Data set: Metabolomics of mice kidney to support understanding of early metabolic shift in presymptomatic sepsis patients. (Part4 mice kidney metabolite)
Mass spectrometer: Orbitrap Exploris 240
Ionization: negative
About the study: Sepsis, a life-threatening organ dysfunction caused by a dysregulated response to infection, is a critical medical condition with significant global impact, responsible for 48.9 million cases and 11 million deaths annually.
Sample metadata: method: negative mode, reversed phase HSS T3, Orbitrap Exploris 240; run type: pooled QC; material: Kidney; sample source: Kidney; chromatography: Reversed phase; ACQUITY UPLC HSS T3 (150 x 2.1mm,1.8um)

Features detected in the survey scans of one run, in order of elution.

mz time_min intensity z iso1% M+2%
500.278 10.06 9.0e4 - - -
353.849 10.07 6.1e4 - - -
129.976 10.09 9.7e4 - - -
381.232 10.24 3.1e5 1 20 -
219.951 10.30 1.0e5 - - -
200.859 10.35 2.3e5 - - -
223.902 10.35 1.4e5 - - -
527.808 10.35 7.6e4 - - -
199.851 10.35 6.1e4 - - -
197.924 10.35 6.0e4 - - -
132.923 10.41 1.4e5 - - -
219.951 10.41 1.2e5 - - -
425.258 10.43 2.0e5 1 29 -
223.901 10.46 9.7e4 - - -
223.901 10.52 9.5e4 - - -
469.284 10.58 1.3e5 - - -
219.951 10.62 1.6e5 - - -
338.874 10.62 1.4e5 - - -
223.902 10.62 1.3e5 - - -
175.962 10.62 7.1e4 - - -
462.878 10.65 7.9e4 - - -
338.874 10.70 4.3e5 - - -
183.856 10.70 4.3e5 - - -
212.911 10.70 3.8e5 - - -
515.823 10.70 3.0e5 - - -
199.851 10.70 2.9e5 - - -
201.867 10.70 2.5e5 - - -
500.784 10.70 2.2e5 - - -
235.827 10.70 2.1e5 - - -
312.836 10.70 2.0e5 - - -
561.865 10.70 1.6e5 - - -
229.862 10.70 1.5e5 - - -
262.858 10.70 1.4e5 - - -
259.872 10.70 1.4e5 - - -
527.807 10.70 1.3e5 - - -
225.798 10.70 1.3e5 - - -
498.785 10.70 1.3e5 - - -
197.924 10.70 8.4e4 - - -
227.796 10.70 7.4e4 - - -
353.849 10.71 7.4e4 - - -
513.310 10.71 7.3e4 - - -
176.875 10.77 6.6e4 - - -
321.210 10.79 6.9e4 - - -
145.941 10.80 8.2e4 - - -
557.336 10.82 6.9e4 - - -
219.951 11.03 1.0e5 - - -
462.878 11.04 7.0e4 - - -
223.902 11.25 1.3e5 - - -
175.962 11.31 7.4e4 - - -
660.710 11.35 6.6e4 - - -
98.939 11.38 4.2e5 - - -
183.856 11.38 3.7e5 - - -
145.924 11.38 3.2e5 - - -
199.851 11.38 2.9e5 - - -
338.874 11.38 2.5e5 - - -
312.836 11.38 2.4e5 - - -
235.827 11.38 2.2e5 - - -
201.867 11.38 2.2e5 - - -
102.932 11.38 2.0e5 - - -
225.799 11.38 1.5e5 - - -
229.862 11.38 1.5e5 - - -
259.872 11.38 1.3e5 - - -
500.785 11.38 1.3e5 - - -
219.951 11.38 1.2e5 - - -
142.929 11.38 1.2e5 - - -
350.858 11.38 1.0e5 - - -
297.864 11.38 1.0e5 - - -
227.796 11.38 9.6e4 - - -
418.846 11.38 8.7e4 - - -
262.858 11.38 8.3e4 - - -
207.931 11.38 7.4e4 - - -
462.878 11.48 6.7e4 - - -
212.911 11.60 3.3e5 - - -
183.856 11.60 2.9e5 - - -
338.874 11.60 2.5e5 - - -
235.827 11.60 2.0e5 - - -
201.867 11.60 1.9e5 - - -
312.836 11.60 1.6e5 - - -
199.851 11.60 1.5e5 - - -
225.799 11.60 1.4e5 - - -
406.862 11.60 1.3e5 - - -
350.858 11.60 1.1e5 - - -
223.901 11.60 1.1e5 - - -
500.784 11.60 1.1e5 - - -
227.796 11.60 1.1e5 - - -
297.864 11.60 1.0e5 - - -
136.892 11.60 9.7e4 - - -
229.862 11.60 7.3e4 - - -
482.811 11.60 5.9e4 - - -
425.170 11.61 6.7e4 - - -
223.902 11.69 1.2e5 - - -
304.914 11.70 6.2e4 - - -
680.058 11.76 9.7e4 1 56 -
670.028 11.76 6.1e4 1 52 57
99.926 11.78 4.2e5 - - -
132.923 11.78 4.0e5 - - -
102.932 11.78 3.9e5 - - -
199.851 11.78 3.7e5 - - -
201.867 11.78 3.5e5 - - -
134.895 11.78 3.4e5 - - -
235.827 11.78 2.7e5 - - -
350.858 11.78 2.7e5 - - -
515.823 11.78 2.6e5 1 26 -
312.836 11.78 2.5e5 - - -
219.951 11.78 2.2e5 - - -
259.872 11.78 2.2e5 - - -
241.914 11.78 2.1e5 - - -
229.862 11.78 2.0e5 - - -
561.865 11.78 2.0e5 - - -
142.929 11.78 2.0e5 - - -
660.709 11.78 2.0e5 - - -
262.858 11.78 1.6e5 - - -
83.931 11.78 1.6e5 - - -
184.856 11.78 1.6e5 - - -
158.939 11.78 1.5e5 - - -
527.808 11.78 1.4e5 - - -
498.784 11.78 1.4e5 - - -
225.799 11.78 1.3e5 - - -
406.862 11.78 1.2e5 - - -
202.929 11.78 1.1e5 - - -
136.892 11.78 1.1e5 - - -
175.962 11.78 1.0e5 - - -
597.790 11.78 1.0e5 - - -
114.949 11.78 9.8e4 - - -
222.841 11.78 7.9e4 - - -
482.811 11.78 7.3e4 - - -
342.825 11.78 7.1e4 - - -
321.872 11.78 6.3e4 - - -
115.957 11.78 6.1e4 - - -
212.911 11.93 3.0e5 - - -
199.851 11.93 1.5e5 - - -
235.827 11.93 1.2e5 - - -
312.836 11.93 1.2e5 - - -
201.867 11.93 1.1e5 - - -
297.864 11.93 7.3e4 - - -
223.901 11.94 1.2e5 - - -
356.129 12.04 7.3e4 - - -
102.949 12.06 3.6e5 - - -
223.901 12.22 1.1e5 - - -
223.901 12.38 1.1e5 - - -
462.878 12.44 6.9e4 - - -
200.859 12.52 2.0e5 - - -
349.867 12.56 6.1e4 - - -
119.908 12.65 4.3e5 - - -
500.784 12.66 2.3e5 - - -
338.874 12.66 2.0e5 - - -
515.823 12.66 1.9e5 - - -
241.914 12.66 1.6e5 - - -
219.951 12.66 1.3e5 - - -
527.808 12.66 1.1e5 - - -
597.790 12.66 1.0e5 - - -
102.932 12.66 9.7e4 - - -
262.858 12.66 8.8e4 - - -
175.962 12.66 7.6e4 - - -
132.923 12.66 6.9e4 - - -
583.810 12.66 6.6e4 - - -
223.901 12.70 1.2e5 - - -
312.836 12.70 1.1e5 - - -
222.841 12.70 6.3e4 - - -
201.859 12.82 2.0e5 - - -
235.827 12.82 1.5e5 - - -
201.867 12.82 1.3e5 - - -
225.799 12.82 1.2e5 - - -
199.851 12.82 1.2e5 - - -
406.862 12.82 1.1e5 - - -
350.858 12.82 1.1e5 - - -
561.865 12.82 8.3e4 - - -
229.862 12.82 7.4e4 - - -
227.796 12.82 7.0e4 - - -
230.869 12.82 6.3e4 - - -
304.915 12.90 6.0e4 - - -
223.902 12.96 1.1e5 - - -
747.691 12.98 5.9e4 - - -
464.164 13.01 1.7e5 1 25 31
199.851 13.01 1.1e5 - - -
474.192 13.01 8.7e4 - - -
477.141 13.01 8.1e4 - - -
454.135 13.02 2.3e5 1 27 71
462.878 13.12 6.4e4 - - -
114.949 13.25 6.2e4 - - -
201.859 13.29 4.6e5 - - -
183.856 13.29 3.4e5 - - -
212.911 13.29 3.4e5 - - -
338.874 13.29 3.3e5 - - -
515.823 13.29 2.3e5 - - -
500.784 13.29 1.7e5 - - -
199.851 13.29 1.6e5 - - -
350.858 13.29 1.6e5 - - -
235.827 13.29 1.6e5 - - -
561.865 13.29 1.6e5 - - -
498.785 13.29 1.6e5 - - -
660.709 13.29 1.5e5 - - -
312.836 13.29 1.4e5 - - -
102.932 13.29 1.3e5 - - -
201.867 13.29 1.3e5 - - -
262.858 13.29 1.2e5 - - -
259.872 13.29 1.2e5 - - -
527.808 13.29 1.1e5 - - -
297.864 13.29 1.0e5 - - -
88.933 13.29 1.0e5 - - -
